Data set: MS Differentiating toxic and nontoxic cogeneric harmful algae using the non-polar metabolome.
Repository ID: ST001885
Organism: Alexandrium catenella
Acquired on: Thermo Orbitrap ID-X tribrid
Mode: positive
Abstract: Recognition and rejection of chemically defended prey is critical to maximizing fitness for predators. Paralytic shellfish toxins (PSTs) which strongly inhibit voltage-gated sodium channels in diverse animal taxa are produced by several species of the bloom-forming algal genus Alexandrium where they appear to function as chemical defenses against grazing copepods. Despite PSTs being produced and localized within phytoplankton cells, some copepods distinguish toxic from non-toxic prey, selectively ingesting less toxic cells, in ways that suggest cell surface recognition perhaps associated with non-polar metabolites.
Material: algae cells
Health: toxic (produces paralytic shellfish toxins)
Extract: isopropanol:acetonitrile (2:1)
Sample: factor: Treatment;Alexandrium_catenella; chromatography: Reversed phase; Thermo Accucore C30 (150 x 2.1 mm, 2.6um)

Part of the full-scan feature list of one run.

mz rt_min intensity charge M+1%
741.654 8.17 1.4e6 1 67
1091.908 8.17 1.0e6 - -
1731.425 8.17 9.1e5 1 112
1144.927 8.17 6.5e5 1 93
1132.927 8.18 1.8e6 1 80
1585.323 8.18 1.4e6 1 59
1927.569 8.18 1.1e6 1 79
1877.553 8.18 1.0e6 1 119
1660.500 8.18 1.0e6 1 116
903.732 8.18 8.9e5 - -
903.821 8.18 8.6e5 - -
919.843 8.18 8.2e5 - -
1704.430 8.18 6.2e5 - -
849.774 8.18 5.8e5 - -
1508.288 8.19 2.1e6 1 96
1053.788 8.19 1.6e6 1 69
1730.446 8.19 6.2e5 - -
825.694 8.20 3.7e6 1 49
851.710 8.20 3.0e6 1 62
832.739 8.20 2.1e6 - -
1202.911 8.20 2.1e6 1 79
875.710 8.20 1.4e6 1 67
876.802 8.20 8.6e5 - -
1214.932 8.20 7.2e5 1 109
1794.485 8.21 4.0e6 - -
478.389 8.21 3.2e6 1 28
1114.901 8.21 3.1e6 1 84
972.801 8.21 1.6e6 - -
1556.364 8.21 1.0e6 - -
934.786 8.21 8.2e5 1 80
1821.495 8.21 7.3e5 1 116
894.813 8.21 6.4e5 - -
834.755 8.22 2.1e6 - -
835.758 8.22 1.8e6 - -
1605.380 8.22 1.5e6 1 117
877.726 8.23 3.2e6 1 44
954.791 8.23 2.8e6 1 59
969.866 8.23 1.7e6 - -
983.882 8.23 8.7e5 - -
901.792 8.24 1.1e6 - -
1783.480 8.24 1.1e6 - -
1678.486 8.24 8.1e5 - -
1170.942 8.24 6.2e5 - -
1089.889 8.24 5.8e5 - -
1702.493 8.25 3.1e6 1 79
976.833 8.25 2.5e6 1 55
1004.864 8.25 9.1e5 1 78
603.535 8.25 7.1e5 - -
1140.916 8.25 5.9e5 - -
1879.569 8.26 3.4e6 1 144
173.448 8.26 2.4e6 - -
1667.576 8.26 6.7e5 - -
1700.479 8.27 3.0e6 - -
900.795 8.27 2.2e6 - -
963.812 8.27 2.0e6 - -
1782.475 8.27 1.1e6 - -
930.808 8.27 9.4e5 - -
978.848 8.28 3.4e6 - -
929.748 8.28 2.8e6 1 31
1850.968 8.28 1.0e6 - -
577.519 8.28 3.5e6 1 43
975.812 8.28 2.1e6 - -
623.503 8.28 2.1e6 - -
649.519 8.28 1.4e6 1 54
903.732 8.28 1.4e6 - -
808.739 8.28 1.2e6 1 72
914.867 8.28 8.3e5 - -
551.504 8.29 2.0e6 - -
964.816 8.29 1.6e6 - -
573.488 8.29 1.0e6 - -
1832.493 8.30 1.9e6 - -
983.874 8.30 1.1e6 - -
937.797 8.31 1.7e6 - -
1739.515 8.31 1.2e6 - -
624.507 8.31 8.0e5 - -
979.852 8.32 2.5e6 - -
173.449 8.32 2.4e6 - -
1737.518 8.32 1.5e6 - -
1735.520 8.32 1.4e6 - -
852.713 8.32 8.4e5 - -
1020.887 8.33 3.3e6 - -
1833.496 8.33 3.2e6 1 52
1806.478 8.33 2.1e6 1 104
1153.899 8.33 2.0e6 - -
953.836 8.33 1.8e6 - -
1152.896 8.33 1.6e6 - -
964.833 8.33 1.3e6 1 66
894.755 8.33 1.2e6 1 72
1050.849 8.33 1.1e6 1 70
1781.465 8.33 1.1e6 - -
943.715 8.33 8.7e5 - -
1858.508 8.33 8.5e5 1 158
891.821 8.33 7.0e5 - -
869.743 8.33 6.5e5 - -
1881.576 8.34 3.2e6 1 50
940.833 8.34 1.1e6 - -
1116.916 8.34 8.6e5 - -
1217.952 8.34 7.2e5 - -
995.729 8.34 6.6e5 - -
1030.880 8.35 7.6e5 1 60
